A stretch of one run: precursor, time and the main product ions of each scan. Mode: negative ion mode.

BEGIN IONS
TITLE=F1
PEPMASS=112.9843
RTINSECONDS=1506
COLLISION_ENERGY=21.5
112.9842 9
68.9943 100
59.0488 2
END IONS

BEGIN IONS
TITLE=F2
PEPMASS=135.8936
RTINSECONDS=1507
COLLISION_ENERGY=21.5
135.8936 100
93.0331 5
67.9852 2
63.9368 1
END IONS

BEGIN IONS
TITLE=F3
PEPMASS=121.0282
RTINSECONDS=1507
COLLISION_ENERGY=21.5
121.0282 100
96.0172 3
END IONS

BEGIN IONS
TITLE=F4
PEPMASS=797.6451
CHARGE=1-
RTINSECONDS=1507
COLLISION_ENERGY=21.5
779.2318 6
751.6384 58
706.5785 28
662.5931 45
646.6163 11
383.3546 8
381.3206 27
324.2547 55
293.9098 6
104.0162 100
88.0388 32
65.9466 5
END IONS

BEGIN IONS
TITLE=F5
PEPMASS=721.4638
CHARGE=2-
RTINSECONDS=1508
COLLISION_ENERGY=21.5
1166.7158 3
1165.7139 5
1164.6952 7
1163.6951 11
903.4857 2
901.4561 1
749.4756 4
721.4624 11
693.4506 1
591.8583 2
591.3565 4
590.8516 4
590.3484 9
460.2410 2
416.2285 3
415.2256 23
414.2134 5
413.2099 35
280.2366 10
279.2329 100
278.2209 7
277.2173 70
152.9947 9
END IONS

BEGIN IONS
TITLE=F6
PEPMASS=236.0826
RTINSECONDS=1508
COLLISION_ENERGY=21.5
236.0833 22
204.9404 6
203.9404 8
199.8520 7
194.0351 7
190.9285 7
188.2175 6
178.0401 100
176.0243 74
174.0091 23
146.9382 6
145.9296 12
135.9928 8
133.9769 8
103.9187 37
91.9299 21
90.8964 5
END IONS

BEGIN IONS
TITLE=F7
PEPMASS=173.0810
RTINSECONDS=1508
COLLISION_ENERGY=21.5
173.0811 100
169.9579 4
156.8933 7
155.8871 5
131.1097 4
127.1114 4
116.9274 7
115.9197 5
111.0802 58
99.9249 9
59.0122 10
END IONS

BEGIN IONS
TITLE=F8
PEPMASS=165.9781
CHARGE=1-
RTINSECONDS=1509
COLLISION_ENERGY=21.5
165.9781 100
134.0057 1
57.9746 1
END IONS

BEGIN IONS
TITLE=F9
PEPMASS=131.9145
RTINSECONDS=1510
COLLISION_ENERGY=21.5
115.9194 100
100.9323 8
99.9243 7
END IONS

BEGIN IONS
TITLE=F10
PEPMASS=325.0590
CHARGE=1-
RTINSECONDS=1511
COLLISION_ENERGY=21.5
325.0588 100
293.0874 1
261.1139 1
163.0325 15
162.0247 30
161.0172 1
END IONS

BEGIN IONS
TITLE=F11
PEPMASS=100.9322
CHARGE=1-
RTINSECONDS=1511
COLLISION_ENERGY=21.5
101.0229 1
100.9657 1
100.9322 100
100.9246 41
100.8974 1
99.9244 35
END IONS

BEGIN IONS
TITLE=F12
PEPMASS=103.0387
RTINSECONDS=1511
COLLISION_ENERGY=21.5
103.0387 37
100.9242 13
62.8926 7
59.0487 25
57.0331 100
END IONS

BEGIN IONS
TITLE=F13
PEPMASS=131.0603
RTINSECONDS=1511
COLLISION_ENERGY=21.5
131.0604 100
113.9250 28
99.9246 7
87.0437 20
85.0647 7
69.0330 3
END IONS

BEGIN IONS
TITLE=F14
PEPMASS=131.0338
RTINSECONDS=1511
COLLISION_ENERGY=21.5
131.0338 26
113.9249 100
99.9245 29
87.0437 63
85.0643 18
70.0137 70
70.0096 21
END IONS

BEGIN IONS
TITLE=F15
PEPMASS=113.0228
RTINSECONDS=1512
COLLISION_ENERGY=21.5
68.9942 100
59.0487 2
END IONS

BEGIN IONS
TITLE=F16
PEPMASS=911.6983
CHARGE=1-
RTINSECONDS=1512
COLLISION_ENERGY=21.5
707.8262 100
372.1483 93
180.8593 88
121.1524 75
END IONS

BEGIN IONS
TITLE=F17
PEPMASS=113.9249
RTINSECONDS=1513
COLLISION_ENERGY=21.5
113.9249 100
97.9300 15
89.9261 2
70.0279 3
69.9976 92
68.9942 96
57.0330 4
END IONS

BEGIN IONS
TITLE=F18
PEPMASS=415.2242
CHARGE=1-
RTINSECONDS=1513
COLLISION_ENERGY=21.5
351.1483 18
233.4719 19
70.9276 100
63.6289 18
63.1180 16
END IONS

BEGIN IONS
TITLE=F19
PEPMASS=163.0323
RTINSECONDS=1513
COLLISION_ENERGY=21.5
163.0322 100
126.1363 5
119.0491 7
118.9917 10
61.8856 5
END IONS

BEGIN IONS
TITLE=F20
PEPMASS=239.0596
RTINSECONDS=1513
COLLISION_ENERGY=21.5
231.9046 4
226.8294 5
223.0278 100
206.9416 6
195.1379 31
END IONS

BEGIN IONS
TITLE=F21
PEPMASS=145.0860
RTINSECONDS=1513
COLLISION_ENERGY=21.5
145.0859 6
135.1142 1
116.9270 4
116.9194 10
115.9194 100
104.1418 1
102.0332 1
101.9323 4
101.0594 12
100.9322 42
99.9244 4
99.0800 4
83.0487 10
65.0721 1
54.0335 1
END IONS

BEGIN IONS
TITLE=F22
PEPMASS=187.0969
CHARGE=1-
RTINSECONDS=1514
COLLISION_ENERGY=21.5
187.0970 100
159.8929 43
158.8920 33
143.8979 30
142.8970 22
138.8675 2
126.0991 3
125.0959 54
116.9268 3
99.9664 2
99.9247 3
END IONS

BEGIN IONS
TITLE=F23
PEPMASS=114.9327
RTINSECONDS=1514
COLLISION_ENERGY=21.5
114.9328 100
99.9243 60
97.9299 11
71.0487 3
68.9943 24
62.9998 2
END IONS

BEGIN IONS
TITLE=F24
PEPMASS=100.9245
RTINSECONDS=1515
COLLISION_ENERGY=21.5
100.9246 100
52.0656 1
END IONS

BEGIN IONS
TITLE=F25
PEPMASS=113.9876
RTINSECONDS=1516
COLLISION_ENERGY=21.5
113.9876 19
97.9298 15
69.9976 82
68.9943 100
59.0487 6
57.0330 2
END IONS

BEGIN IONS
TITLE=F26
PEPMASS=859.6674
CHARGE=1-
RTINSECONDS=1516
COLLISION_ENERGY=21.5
859.6682 100
528.9654 66
394.0763 61
363.8845 57
354.9112 57
END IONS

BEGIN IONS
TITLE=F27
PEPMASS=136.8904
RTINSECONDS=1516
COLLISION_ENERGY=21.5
136.8906 100
122.0245 1
120.9297 1
93.0332 12
60.9294 1
58.0568 1
END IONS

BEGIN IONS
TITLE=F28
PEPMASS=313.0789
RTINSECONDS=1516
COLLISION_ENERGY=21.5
297.0480 6
294.9744 1
256.8757 1
255.2327 2
212.8558 1
130.8242 1
112.9837 2
92.9999 2
91.0206 100
75.0074 13
74.9891 3
70.8966 4
70.8925 3
END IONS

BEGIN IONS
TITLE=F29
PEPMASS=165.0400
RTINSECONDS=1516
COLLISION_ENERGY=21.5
165.0403 61
149.0085 100
136.9306 2
134.0058 5
121.0281 18
74.9893 3
57.9743 4
END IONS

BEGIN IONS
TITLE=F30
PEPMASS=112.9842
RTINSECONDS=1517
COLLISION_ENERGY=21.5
112.9843 10
68.9943 100
59.0488 2
END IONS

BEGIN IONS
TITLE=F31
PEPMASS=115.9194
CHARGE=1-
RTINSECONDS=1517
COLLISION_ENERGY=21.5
115.9194 100
99.9243 14
END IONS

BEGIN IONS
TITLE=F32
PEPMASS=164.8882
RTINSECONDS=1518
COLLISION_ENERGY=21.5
164.8893 100
149.0085 88
134.0060 2
121.0649 3
121.0283 21
96.1297 2
92.9998 2
74.9888 2
END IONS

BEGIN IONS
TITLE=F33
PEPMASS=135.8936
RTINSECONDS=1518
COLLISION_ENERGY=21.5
135.8935 100
123.9549 2
93.0330 6
86.0790 2
END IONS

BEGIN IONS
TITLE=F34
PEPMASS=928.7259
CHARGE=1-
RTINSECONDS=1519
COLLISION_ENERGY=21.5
928.7255 3
882.7201 17
616.4575 4
598.4449 3
385.2958 3
355.2852 3
337.2757 1
325.2749 47
325.2346 1
307.2640 4
297.3291 1
297.2800 77
283.2643 100
283.2317 1
279.2340 1
219.1548 1
160.0603 3
142.0500 9
119.0335 7
101.0230 6
100.0390 58
98.0827 1
83.0123 3
END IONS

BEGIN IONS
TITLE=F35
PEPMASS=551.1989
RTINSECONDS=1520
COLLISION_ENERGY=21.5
358.6827 1
112.9843 100
68.9943 11
END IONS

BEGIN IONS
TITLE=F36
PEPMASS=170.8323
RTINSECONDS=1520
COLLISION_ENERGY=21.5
170.8324 100
127.0754 14
53.9777 2
END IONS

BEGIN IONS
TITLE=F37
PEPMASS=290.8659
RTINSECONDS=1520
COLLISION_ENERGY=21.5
290.8662 3
258.8759 100
215.1066 2
201.8243 2
201.1511 2
164.8884 12
112.9843 7
112.9337 2
110.9977 3
END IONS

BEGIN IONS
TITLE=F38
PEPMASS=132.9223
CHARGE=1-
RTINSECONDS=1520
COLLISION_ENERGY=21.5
132.9222 19
116.9194 4
115.9194 100
100.9322 10
END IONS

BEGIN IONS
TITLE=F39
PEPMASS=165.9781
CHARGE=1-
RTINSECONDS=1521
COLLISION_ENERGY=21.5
165.9780 100
134.0056 1
57.9745 1
END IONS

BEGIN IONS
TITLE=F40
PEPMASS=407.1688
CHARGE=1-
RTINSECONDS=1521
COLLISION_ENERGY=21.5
113.1240 2
112.9842 100
83.9746 2
68.9943 6
END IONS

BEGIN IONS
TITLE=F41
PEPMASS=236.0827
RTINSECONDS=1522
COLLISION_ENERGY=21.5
236.0829 15
204.9390 17
203.9401 14
203.8650 9
190.9278 9
178.0400 100
176.0243 67
174.0089 20
146.9370 6
145.9297 11
135.9924 7
133.9772 6
123.9448 6
107.9251 8
103.9188 38
91.9299 20
87.9237 5
57.0338 4
END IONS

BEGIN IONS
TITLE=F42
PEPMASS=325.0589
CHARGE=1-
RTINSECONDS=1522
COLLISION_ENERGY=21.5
325.0588 100
163.0325 17
162.0247 30
161.0167 1
END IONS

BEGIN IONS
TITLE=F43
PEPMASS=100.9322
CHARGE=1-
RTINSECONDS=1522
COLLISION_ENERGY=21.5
100.9652 1
100.9322 100
100.9246 31
99.9244 27
END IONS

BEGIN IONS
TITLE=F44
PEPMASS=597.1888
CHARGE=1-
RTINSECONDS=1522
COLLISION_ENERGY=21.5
363.1189 2
354.4196 2
219.2778 3
219.2593 4
182.9285 2
158.9744 100
157.0905 2
115.9194 37
112.9841 14
100.9322 15
83.9281 2
68.9941 2
68.8992 2
END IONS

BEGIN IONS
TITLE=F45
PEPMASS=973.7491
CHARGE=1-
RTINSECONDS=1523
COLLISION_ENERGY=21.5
973.7476 100
896.1923 1
735.5173 2
717.5070 2
703.4996 1
569.3976 1
405.2411 2
391.2251 5
384.3311 1
370.3694 1
269.2486 26
255.2328 43
255.2053 2
219.0408 2
219.0224 1
END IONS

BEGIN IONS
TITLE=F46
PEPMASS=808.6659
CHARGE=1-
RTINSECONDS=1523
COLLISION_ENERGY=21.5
158.9745 30
115.9193 12
112.9842 100
100.9321 4
68.9942 13
END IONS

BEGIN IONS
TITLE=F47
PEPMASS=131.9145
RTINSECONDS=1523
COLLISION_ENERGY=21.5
115.9194 100
100.9322 7
99.9242 8
END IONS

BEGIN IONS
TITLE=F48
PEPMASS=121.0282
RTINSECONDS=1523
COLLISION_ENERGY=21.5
121.0282 100
108.8804 3
96.9889 3
END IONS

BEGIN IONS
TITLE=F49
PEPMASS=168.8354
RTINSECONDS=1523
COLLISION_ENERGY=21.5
168.8353 100
125.0959 32
125.0594 4
120.0122 2
100.9662 4
97.0644 6
69.9337 27
END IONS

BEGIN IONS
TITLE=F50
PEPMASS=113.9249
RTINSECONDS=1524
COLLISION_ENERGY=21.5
113.9249 100
98.9563 1
97.9299 14
82.9464 1
69.9976 38
68.9943 40
59.0487 2
END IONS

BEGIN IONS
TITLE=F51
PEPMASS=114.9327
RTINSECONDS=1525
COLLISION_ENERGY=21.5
114.9327 100
99.9243 51
97.9298 12
71.0488 1
71.0118 1
68.9942 12
END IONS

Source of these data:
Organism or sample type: Solanum lycopersicum
Acquired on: Thermo Q Exactive Plus Orbitrap
Study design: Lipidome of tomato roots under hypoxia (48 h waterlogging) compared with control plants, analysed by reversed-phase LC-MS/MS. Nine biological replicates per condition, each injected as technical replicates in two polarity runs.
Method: C30 reversed phase, negative mode
Treatment: control (no waterlogging)
Strain: Moneymaker
Extract: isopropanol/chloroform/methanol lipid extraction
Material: roots
Data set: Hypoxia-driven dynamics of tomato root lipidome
